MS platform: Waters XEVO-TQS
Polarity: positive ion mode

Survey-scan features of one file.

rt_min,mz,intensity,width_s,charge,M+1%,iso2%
7.84,183.736,1.5e6,25,-,-,-
7.84,164.850,1.4e6,47,-,-,-
7.84,123.619,1.3e6,22,-,-,-
7.84,140.073,8.8e5,41,-,-,-
7.89,139.817,1.0e6,60,-,-,-
7.89,394.994,1.0e6,60,-,-,-
7.89,180.791,8.3e5,32,-,-,-
7.89,278.997,6.7e5,25,-,-,-
7.95,529.484,2.1e6,16,-,-,-
7.95,164.658,1.4e6,98,-,-,-
7.95,178.806,1.2e6,32,-,-,-
7.95,279.189,1.0e6,28,-,-,-
7.95,119.137,6.8e5,54,-,-,-
8.00,507.464,3.0e6,60,-,-,-
8.00,507.336,1.6e6,108,-,-,-
8.00,304.732,1.3e6,35,-,-,-
8.00,361.002,1.0e6,22,-,-,-
8.00,178.998,1.0e6,19,-,-,-
8.00,421.944,8.9e5,25,-,-,-
8.00,348.007,7.3e5,22,-,-,-
8.05,529.356,9.1e5,73,-,-,-
8.05,361.066,7.7e5,35,-,-,-
8.05,358.633,6.9e5,22,-,-,-
8.10,304.860,1.2e6,28,-,-,-
8.10,530.060,1.2e6,82,-,-,-
8.10,347.815,7.5e5,60,-,-,-
8.10,508.744,7.5e5,25,-,-,-
8.16,149.804,9.6e5,32,-,-,-
8.21,529.676,1.8e6,22,-,-,-
8.21,529.932,1.3e6,66,-,-,-
8.21,361.258,1.2e6,35,-,-,-
8.21,421.688,7.1e5,35,-,-,-
8.32,508.104,2.7e6,111,-,-,-
8.32,519.882,1.1e6,19,-,-,-
8.32,395.058,8.0e5,22,-,-,-
8.32,422.200,7.7e5,57,-,-,-
8.32,520.394,7.3e5,22,-,-,-
8.37,360.938,8.4e5,35,-,-,-
8.42,422.008,1.2e6,28,-,-,-
8.47,144.747,1.5e6,19,-,-,-
8.53,118.433,4.0e6,66,-,-,-
8.53,162.033,2.3e6,51,-,-,-
8.53,124.259,2.2e6,35,-,-,-
8.53,124.131,2.2e6,41,-,-,-
8.53,162.161,2.1e6,47,-,-,-
8.53,123.747,2.0e6,54,-,-,-
8.53,165.106,1.8e6,25,-,-,-
8.53,124.195,1.8e6,22,-,-,-
8.53,123.619,1.7e6,28,-,-,-
8.53,164.850,1.6e6,28,-,-,-
8.53,123.683,1.4e6,38,-,-,-
8.53,149.868,1.4e6,76,-,-,-
8.53,149.740,1.2e6,22,-,-,-
8.53,278.997,1.2e6,25,-,-,-
8.53,165.298,1.1e6,38,-,-,-
8.53,164.593,7.9e5,19,-,-,-
8.53,141.674,7.8e5,22,-,-,-
8.53,278.869,7.3e5,60,-,-,-
8.58,181.303,5.6e6,57,-,-,-
8.58,157.743,4.2e6,38,-,-,-
8.58,157.807,3.8e6,44,-,-,-
8.58,124.003,2.1e6,44,-,-,-
8.58,164.978,2.0e6,22,-,-,-
8.58,164.722,1.9e6,13,-,-,-
8.58,162.289,1.8e6,79,-,-,-
8.58,123.875,1.7e6,57,-,-,-
8.58,157.487,1.6e6,35,-,-,-
8.58,138.536,1.6e6,60,-,-,-
8.58,140.649,1.6e6,35,-,-,-
8.58,255.630,1.5e6,38,-,-,-
8.58,414.646,1.5e6,19,-,-,-
8.58,305.372,1.0e6,13,-,-,-
8.58,142.058,9.6e5,19,-,-,-
8.58,144.234,9.5e5,22,-,-,-
8.63,158.127,4.6e6,41,-,-,-
8.63,157.935,4.5e6,38,-,-,-
8.63,97.945,4.3e6,32,-,-,-
8.63,98.074,4.2e6,38,-,-,-
8.63,97.753,4.0e6,38,-,-,-
8.63,98.009,4.0e6,35,-,-,-
8.63,181.431,3.5e6,22,-,-,-
8.63,139.177,3.3e6,38,-,-,-
8.63,97.625,3.1e6,28,-,-,-
8.63,140.841,2.9e6,25,-,-,-
8.63,199.933,2.6e6,32,-,-,-
8.63,124.067,2.6e6,38,-,-,-
8.63,139.433,2.5e6,35,-,-,-
8.63,161.841,2.5e6,70,-,-,-
8.63,179.126,2.3e6,51,-,-,-
8.63,97.561,2.3e6,25,-,-,-
8.63,199.677,2.3e6,38,-,-,-
8.63,139.305,2.2e6,54,-,-,-
8.63,297.818,2.0e6,28,-,-,-
8.63,140.969,1.9e6,28,-,-,-
8.63,199.549,1.7e6,22,-,-,-
8.63,297.434,1.7e6,25,-,-,-
8.63,140.457,1.7e6,41,-,-,-
8.63,199.229,1.7e6,73,-,-,-
8.63,163.697,1.6e6,63,-,-,-
8.63,297.690,1.6e6,54,-,-,-
8.63,199.357,1.5e6,44,-,-,-
8.63,164.273,1.4e6,28,-,-,-
8.63,256.847,1.4e6,22,-,-,-
8.63,256.206,1.4e6,32,-,-,-
8.63,164.914,1.3e6,28,-,-,-
8.63,181.815,1.3e6,35,-,-,-
8.63,297.498,1.3e6,38,-,-,-
8.63,164.081,1.3e6,85,-,-,-
8.63,213.634,1.2e6,13,-,-,-
8.63,214.210,1.1e6,54,-,-,-
8.63,171.956,1.1e6,19,-,-,-
8.63,145.067,1.0e6,101,-,-,-
8.63,181.879,9.4e5,25,-,-,-
8.63,256.590,9.0e5,32,-,-,-
8.63,181.943,8.8e5,54,-,-,-
8.63,268.178,7.8e5,32,-,-,-
8.63,361.642,7.0e5,28,-,-,-
8.68,180.599,6.3e6,44,-,-,-
8.68,157.871,5.3e6,35,-,-,-
8.68,181.367,4.7e6,38,-,-,-
8.68,139.049,4.4e6,35,-,-,-
8.68,180.535,4.2e6,35,-,-,-
8.68,157.615,3.7e6,35,-,-,-
8.68,97.817,3.5e6,35,-,-,-
8.68,199.869,3.1e6,13,-,-,-
8.68,97.689,3.0e6,41,-,-,-
8.68,98.266,2.8e6,35,-,-,-
8.68,297.946,2.7e6,35,-,-,-
8.68,199.741,2.6e6,19,-,-,-
8.68,140.905,2.4e6,19,-,-,-
8.68,141.097,2.4e6,41,-,-,-
8.68,161.905,2.3e6,57,-,-,-
8.68,298.010,2.2e6,25,-,-,-
8.68,199.165,2.2e6,28,-,-,-
8.68,138.600,2.1e6,44,-,-,-
8.68,199.101,2.1e6,51,-,-,-
8.68,158.383,2.1e6,22,-,-,-
8.68,297.626,2.1e6,25,-,-,-
8.68,200.061,2.1e6,44,-,-,-
8.68,141.225,1.9e6,28,-,-,-
8.68,140.777,1.9e6,25,-,-,-
8.68,162.225,1.9e6,66,-,-,-
8.68,213.890,1.8e6,19,-,-,-
8.68,200.253,1.8e6,38,-,-,-
8.68,304.604,1.8e6,35,-,-,-
8.68,161.649,1.7e6,76,-,-,-
8.68,213.826,1.7e6,38,-,-,-
8.68,181.495,1.6e6,44,-,-,-
8.68,164.145,1.6e6,51,-,-,-
8.68,143.786,1.6e6,19,-,-,-
8.68,256.078,1.5e6,25,-,-,-
8.68,150.253,1.5e6,54,-,-,-
8.68,199.613,1.5e6,41,-,-,-
8.68,298.394,1.4e6,25,-,-,-
8.68,182.263,1.3e6,41,-,-,-
8.68,182.007,1.3e6,22,-,-,-
8.68,257.167,1.3e6,22,-,-,-
8.68,143.914,1.3e6,28,-,-,-
8.68,256.911,1.2e6,16,-,-,-
8.68,163.825,1.2e6,136,-,-,-
8.68,255.566,1.2e6,28,-,-,-
8.68,256.718,1.1e6,35,-,-,-
8.68,279.381,8.7e5,25,-,-,-
8.68,183.224,7.8e5,19,-,-,-
8.68,141.930,7.5e5,35,-,-,-
8.68,256.334,7.2e5,22,-,-,-
8.74,138.921,4.5e6,35,-,-,-
8.74,158.191,4.5e6,41,-,-,-
8.74,98.202,3.8e6,41,-,-,-
8.74,138.857,3.5e6,41,-,-,-
8.74,139.241,3.3e6,35,-,-,-
8.74,97.881,3.3e6,32,-,-,-
8.74,138.728,3.0e6,35,-,-,-
8.74,138.792,2.9e6,44,-,-,-
8.74,138.664,2.8e6,28,-,-,-
8.74,278.677,2.4e6,9,-,-,-
8.74,198.909,2.3e6,47,-,-,-
8.74,178.934,2.3e6,22,-,-,-
8.74,161.777,2.1e6,47,-,-,-
8.74,179.190,2.0e6,66,-,-,-
8.74,198.717,2.0e6,25,-,-,-
8.74,297.882,2.0e6,41,-,-,-
8.74,200.317,1.9e6,28,-,-,-
8.74,255.886,1.8e6,38,-,-,-
8.74,150.189,1.8e6,54,-,-,-
8.74,139.369,1.8e6,54,-,-,-
8.74,178.614,1.8e6,51,-,-,-
8.74,198.653,1.8e6,41,-,-,-
8.74,165.234,1.7e6,47,-,-,-
8.74,256.655,1.6e6,22,-,-,-
8.74,256.142,1.5e6,32,-,-,-
8.74,144.875,1.4e6,54,-,-,-
8.74,256.270,1.4e6,16,-,-,-
8.74,164.017,1.3e6,95,-,-,-
8.74,178.678,1.3e6,51,-,-,-
8.74,182.199,1.3e6,25,-,-,-
8.74,214.146,1.2e6,41,-,-,-
8.74,214.978,1.2e6,13,-,-,-
8.74,171.892,1.2e6,25,-,-,-
8.74,135.975,1.1e6,35,-,-,-
8.74,278.933,1.0e6,51,-,-,-
8.74,279.317,9.0e5,22,-,-,-
8.74,214.914,8.7e5,19,-,-,-
8.74,414.774,7.8e5,60,-,-,-
8.79,98.138,4.8e6,35,-,-,-
8.79,157.999,4.8e6,38,-,-,-
8.79,158.063,4.3e6,41,-,-,-
8.79,158.255,4.3e6,32,-,-,-
8.79,138.985,3.8e6,32,-,-,-
8.79,157.679,3.8e6,38,-,-,-
8.79,117.601,3.1e6,63,-,-,-
8.79,162.097,3.1e6,28,-,-,-
8.79,158.319,3.1e6,25,-,-,-
8.79,157.551,2.5e6,38,-,-,-
8.79,178.806,2.4e6,47,-,-,-
8.79,198.973,2.1e6,54,-,-,-
8.79,200.189,2.0e6,41,-,-,-
8.79,198.781,2.0e6,51,-,-,-
8.79,297.754,2.0e6,22,-,-,-
8.79,179.062,2.0e6,32,-,-,-
8.79,180.471,1.9e6,38,-,-,-
8.79,198.589,1.9e6,28,-,-,-
8.79,123.811,1.8e6,28,-,-,-
8.79,200.125,1.8e6,51,-,-,-
8.79,149.932,1.7e6,44,-,-,-
8.79,140.713,1.7e6,51,-,-,-
8.79,298.266,1.6e6,32,-,-,-
8.79,255.694,1.5e6,32,-,-,-
8.79,214.082,1.5e6,35,-,-,-
8.79,255.758,1.3e6,38,-,-,-
8.79,144.939,1.3e6,47,-,-,-
8.79,144.683,1.2e6,63,-,-,-
8.79,143.658,1.0e6,32,-,-,-
8.79,279.253,1.0e6,35,-,-,-
8.79,256.462,1.0e6,25,-,-,-
8.79,141.994,9.7e5,32,-,-,-
8.79,163.633,7.8e5,44,-,-,-
8.79,97.497,7.2e5,22,-,-,-
8.84,256.526,2.3e6,32,-,-,-
8.84,123.939,2.1e6,38,-,-,-
8.84,256.014,2.0e6,41,-,-,-
8.84,298.074,1.9e6,41,-,-,-
8.84,150.317,1.8e6,35,-,-,-
8.84,255.822,1.8e6,41,-,-,-
8.84,199.805,1.7e6,41,-,-,-
8.84,304.668,1.7e6,70,-,-,-
8.84,298.202,1.7e6,51,-,-,-
8.84,150.125,1.6e6,60,-,-,-
8.84,179.254,1.5e6,95,-,-,-
8.84,214.018,1.5e6,32,-,-,-
8.84,145.003,1.4e6,89,-,-,-
8.84,256.975,1.4e6,28,-,-,-
8.84,257.039,1.2e6,38,-,-,-
8.84,163.953,1.2e6,73,-,-,-
8.84,198.525,9.5e5,13,-,-,-
8.84,183.096,7.1e5,28,-,-,-
8.90,117.729,5.7e6,89,-,-,-
8.90,141.161,2.4e6,32,-,-,-
8.90,178.870,2.1e6,38,-,-,-
8.90,149.996,2.0e6,63,-,-,-
8.90,305.180,1.1e6,66,-,-,-
8.95,139.113,3.4e6,51,-,-,-
8.95,98.330,1.9e6,35,-,-,-
8.95,198.845,1.8e6,51,-,-,-
8.95,298.138,1.7e6,35,-,-,-
8.95,305.116,1.7e6,38,-,-,-
8.95,141.866,1.4e6,35,-,-,-
8.95,361.002,1.3e6,70,-,-,-
8.95,213.954,1.2e6,35,-,-,-
8.95,143.978,1.2e6,35,-,-,-
9.00,161.969,2.3e6,82,-,-,-
9.00,199.037,2.2e6,41,-,-,-
9.00,199.997,2.2e6,47,-,-,-
9.00,178.742,1.6e6,66,-,-,-
9.00,297.562,1.6e6,41,-,-,-
9.00,144.106,1.5e6,32,-,-,-
9.00,118.817,1.3e6,22,-,-,-
9.00,145.131,1.1e6,95,-,-,-
9.00,278.805,1.1e6,32,-,-,-
9.00,305.308,1.1e6,73,-,-,-
9.00,119.201,1.0e6,19,-,-,-
9.00,361.386,7.4e5,41,-,-,-
9.05,150.060,2.0e6,66,-,-,-
9.05,305.244,1.5e6,44,-,-,-
9.05,361.322,1.5e6,60,-,-,-
9.05,164.209,1.4e6,66,-,-,-
9.05,161.520,1.4e6,54,-,-,-
9.05,179.382,1.0e6,66,-,-,-
9.05,162.353,9.9e5,82,-,-,-
9.05,119.265,9.8e5,54,-,-,-
9.05,150.445,5.8e5,25,-,-,-
9.11,161.584,2.2e6,47,-,-,-
9.11,163.889,1.5e6,41,-,-,-
9.11,179.318,1.5e6,51,-,-,-
9.11,144.811,1.2e6,108,-,-,-
9.11,149.676,1.2e6,38,-,-,-
9.11,149.740,1.1e6,70,-,-,-
9.11,279.061,9.8e5,76,-,-,-
9.11,199.549,6.7e5,22,-,-,-
9.16,144.619,1.7e6,28,-,-,-
9.16,427.769,1.4e6,19,-,-,-
9.16,149.612,7.4e5,38,-,-,-
9.16,508.296,7.2e5,54,-,-,-
9.21,161.713,1.8e6,63,-,-,-
9.21,119.137,9.2e5,28,-,-,-
9.26,117.665,5.3e6,66,-,-,-
9.26,118.497,1.3e6,117,-,-,-
9.26,144.747,1.1e6,66,-,-,-
9.26,119.073,7.8e5,25,-,-,-
9.26,145.323,7.0e5,22,-,-,-
9.32,305.372,1.3e6,85,-,-,-
9.32,164.786,1.2e6,25,-,-,-
9.32,304.924,8.4e5,25,-,-,-
9.32,395.122,7.1e5,25,-,-,-
9.32,394.994,6.4e5,35,-,-,-
9.42,305.052,1.4e6,82,-,-,-
9.42,278.997,1.3e6,38,-,-,-
9.42,150.381,1.2e6,85,-,-,-
9.42,672.225,6.8e5,25,-,-,-
9.42,564.050,5.6e5,19,-,-,-
9.48,279.189,1.0e6,44,-,-,-
9.48,278.741,8.4e5,16,-,-,-
9.53,361.258,1.3e6,47,-,-,-
9.53,563.986,1.1e6,22,-,-,-
9.53,427.641,9.4e5,44,-,-,-
9.53,427.577,8.4e5,98,-,-,-
9.58,359.146,7.3e5,32,-,-,-
9.58,421.688,5.9e5,32,-,-,-
9.63,361.066,1.8e6,13,-,-,-
9.63,145.067,1.3e6,35,-,-,-
9.69,145.195,2.1e6,25,-,-,-
9.69,360.746,9.9e5,22,-,-,-
9.69,395.058,6.6e5,28,-,-,-
9.74,520.331,1.5e6,35,-,-,-
9.74,333.795,1.4e6,16,-,-,-
9.74,428.217,8.2e5,38,-,-,-
9.79,428.089,1.2e6,89,-,-,-
9.79,305.436,1.0e6,44,-,-,-
9.79,432.058,7.3e5,19,-,-,-
9.79,279.317,7.1e5,28,-,-,-
9.84,359.722,1.0e6,16,-,-,-
9.84,199.293,8.0e5,41,-,-,-
9.84,361.450,7.3e5,57,-,-,-
9.90,144.555,9.0e5,19,-,-,-
9.90,348.071,6.7e5,22,-,-,-
9.95,278.805,8.2e5,38,-,-,-
10.00,422.072,1.6e6,19,-,-,-
10.00,150.125,1.3e6,32,-,-,-
10.00,149.996,1.3e6,41,-,-,-
10.00,305.564,9.4e5,44,-,-,-
10.06,305.244,1.1e6,28,-,-,-
10.06,124.259,1.0e6,19,-,-,-
10.06,564.434,9.0e5,28,-,-,-
10.06,545.807,8.1e5,25,-,-,-
10.06,519.754,7.4e5,25,-,-,-
10.06,163.889,7.3e5,57,-,-,-
10.16,279.125,1.3e6,22,-,-,-
10.16,564.178,8.1e5,38,-,-,-
10.16,278.741,6.8e5,32,-,-,-
10.16,199.677,4.5e5,16,-,-,-
10.21,360.682,1.3e6,47,-,-,-
10.21,360.810,1.1e6,66,-,-,-
10.21,394.738,1.1e6,16,-,-,-
10.27,508.937,7.2e5,28,-,-,-
10.32,278.677,9.0e5,28,-,-,-
10.37,520.075,1.3e6,38,-,-,-
10.37,360.938,1.2e6,92,-,-,-
10.37,279.253,9.9e5,85,-,-,-
10.42,520.138,1.1e6,22,-,-,-
10.42,395.058,8.6e5,51,-,-,-
10.42,334.307,7.5e5,35,-,-,-
10.42,337.124,7.4e5,25,-,-,-
10.42,672.481,7.1e5,16,-,-,-
10.42,422.264,6.6e5,28,-,-,-
10.48,304.924,1.2e6,79,-,-,-
10.48,124.195,9.3e5,28,-,-,-
10.48,144.619,8.0e5,44,-,-,-
10.48,489.093,6.8e5,19,-,-,-
10.53,520.267,7.6e5,38,-,-,-
10.58,360.874,1.0e6,95,-,-,-
10.58,123.875,8.9e5,41,-,-,-
10.58,421.944,8.8e5,47,-,-,-
10.58,118.881,8.2e5,38,-,-,-
10.58,164.209,6.7e5,28,-,-,-
10.64,304.988,1.2e6,85,-,-,-
10.64,395.442,1.1e6,28,-,-,-
10.64,427.705,1.0e6,35,-,-,-
10.64,563.986,8.9e5,28,-,-,-
10.64,124.131,8.9e5,32,-,-,-
10.64,361.130,7.6e5,19,-,-,-
10.69,427.769,7.9e5,73,-,-,-
10.69,395.122,5.7e5,79,-,-,-
10.74,305.500,9.4e5,89,-,-,-
10.74,361.002,8.1e5,41,-,-,-
10.74,278.677,7.0e5,28,-,-,-
10.74,520.202,5.1e5,28,-,-,-
10.79,305.436,7.7e5,16,-,-,-
10.85,564.242,8.0e5,47,-,-,-
10.85,144.875,6.2e5,25,-,-,-
10.85,334.435,4.9e5,16,-,-,-
